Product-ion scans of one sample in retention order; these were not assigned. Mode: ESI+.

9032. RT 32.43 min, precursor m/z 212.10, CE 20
212.10 [999]

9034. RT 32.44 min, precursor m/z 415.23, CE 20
119.09 [999]

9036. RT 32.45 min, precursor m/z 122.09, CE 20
122.10 [999]

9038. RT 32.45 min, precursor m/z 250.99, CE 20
223.98 [999]
241.99 [924]
196.97 [702]
250.99 [527]

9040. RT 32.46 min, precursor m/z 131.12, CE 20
86.10 [999]

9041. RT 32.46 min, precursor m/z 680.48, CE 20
663.46 [999]
664.47 [556]
607.40 [217]
608.40 [124]
665.47 [113]

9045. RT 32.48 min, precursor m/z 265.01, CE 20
250.99 [999]
241.99 [630]
223.98 [627]
251.99 [287]
196.97 [162]

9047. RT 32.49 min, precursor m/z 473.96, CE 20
473.97 [999]
464.97 [780]

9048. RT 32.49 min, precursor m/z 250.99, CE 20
223.98 [999]
241.99 [820]
196.97 [588]
250.99 [488]

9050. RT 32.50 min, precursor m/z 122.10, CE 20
122.10 [999]

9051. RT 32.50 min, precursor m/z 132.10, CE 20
86.10 [999]

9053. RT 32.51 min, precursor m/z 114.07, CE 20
114.07 [999]
70.07 [649]

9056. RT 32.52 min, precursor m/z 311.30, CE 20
91.06 [999]
149.03 [520]
311.21 [456]

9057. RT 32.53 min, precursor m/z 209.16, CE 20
168.08 [999]

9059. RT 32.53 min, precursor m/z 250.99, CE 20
223.98 [999]
241.99 [800]
196.97 [725]
251.00 [407]

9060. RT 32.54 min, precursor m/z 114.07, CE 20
114.07 [999]
70.07 [679]

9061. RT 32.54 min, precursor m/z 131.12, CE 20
86.10 [999]
89.08 [352]

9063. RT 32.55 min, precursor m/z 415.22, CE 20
119.09 [999]

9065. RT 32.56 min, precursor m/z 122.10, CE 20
122.10 [999]

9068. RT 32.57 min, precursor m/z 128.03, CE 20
93.06 [999]

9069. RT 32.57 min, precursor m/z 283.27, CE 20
73.03 [999]

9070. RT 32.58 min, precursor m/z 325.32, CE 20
95.09 [999]
311.30 [967]

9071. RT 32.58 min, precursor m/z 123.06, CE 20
122.10 [999]

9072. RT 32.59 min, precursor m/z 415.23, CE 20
119.09 [999]

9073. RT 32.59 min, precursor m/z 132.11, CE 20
86.10 [999]

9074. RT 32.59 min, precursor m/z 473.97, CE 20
473.96 [999]
464.97 [898]

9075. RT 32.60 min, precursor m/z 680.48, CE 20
663.46 [999]
664.47 [475]
607.40 [227]
608.41 [113]
665.48 [108]

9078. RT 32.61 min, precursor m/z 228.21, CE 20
95.09 [999]
83.09 [612]
109.11 [498]

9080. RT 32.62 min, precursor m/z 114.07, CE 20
114.07 [999]
70.07 [829]

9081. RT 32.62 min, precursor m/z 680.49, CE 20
663.46 [999]
664.47 [506]
607.40 [191]
665.47 [147]

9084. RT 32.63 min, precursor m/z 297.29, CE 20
95.09 [999]

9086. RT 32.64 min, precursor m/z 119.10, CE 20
72.08 [999]

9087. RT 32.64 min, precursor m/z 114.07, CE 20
114.07 [999]
70.07 [692]

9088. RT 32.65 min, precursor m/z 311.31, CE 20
91.06 [999]
311.21 [316]
149.03 [291]

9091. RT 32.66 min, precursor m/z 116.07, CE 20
72.08 [999]
114.07 [426]
70.07 [400]

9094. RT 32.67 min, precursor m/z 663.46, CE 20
663.47 [999]

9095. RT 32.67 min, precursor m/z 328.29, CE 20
91.06 [999]
311.30 [415]
149.03 [317]
71.09 [243]

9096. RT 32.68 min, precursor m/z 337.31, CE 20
90.06 [999]

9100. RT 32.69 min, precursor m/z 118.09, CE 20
72.08 [999]

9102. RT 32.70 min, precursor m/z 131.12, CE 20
86.10 [999]

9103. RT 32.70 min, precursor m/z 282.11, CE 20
282.11 [999]
73.03 [663]

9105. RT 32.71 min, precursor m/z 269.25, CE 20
250.99 [999]
223.98 [579]
241.99 [470]
251.99 [343]

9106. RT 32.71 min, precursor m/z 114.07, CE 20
70.07 [999]
114.07 [753]

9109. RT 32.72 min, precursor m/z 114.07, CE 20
114.07 [999]
70.07 [448]

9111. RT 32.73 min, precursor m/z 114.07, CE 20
114.07 [999]
70.07 [747]

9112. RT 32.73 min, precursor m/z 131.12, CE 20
86.10 [999]

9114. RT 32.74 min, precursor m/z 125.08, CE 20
125.08 [999]
93.06 [748]

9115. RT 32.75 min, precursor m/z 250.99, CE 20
223.98 [999]
241.99 [894]
196.97 [610]
250.99 [549]

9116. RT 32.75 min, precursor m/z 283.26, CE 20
73.03 [999]

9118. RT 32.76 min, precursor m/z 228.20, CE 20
95.09 [999]
81.07 [698]
109.11 [531]
83.09 [505]

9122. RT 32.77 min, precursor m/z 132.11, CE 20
86.10 [999]

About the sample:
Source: Homo sapiens
MS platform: Bruker Impact II QqTOF
Preparation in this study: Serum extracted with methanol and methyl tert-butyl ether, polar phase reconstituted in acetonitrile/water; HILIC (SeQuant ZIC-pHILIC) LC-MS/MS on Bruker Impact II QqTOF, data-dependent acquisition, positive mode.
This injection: clinical group: compensated NAFLD-related cirrhosis; material: serum; method: HILIC; SeQuant ZIC-pHILIC Column; Bruker Impact II QqTOF; chromatography: HILIC; SeQuant ZIC-pHILIC Column
Data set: Cirrhosis-related metabolomics study
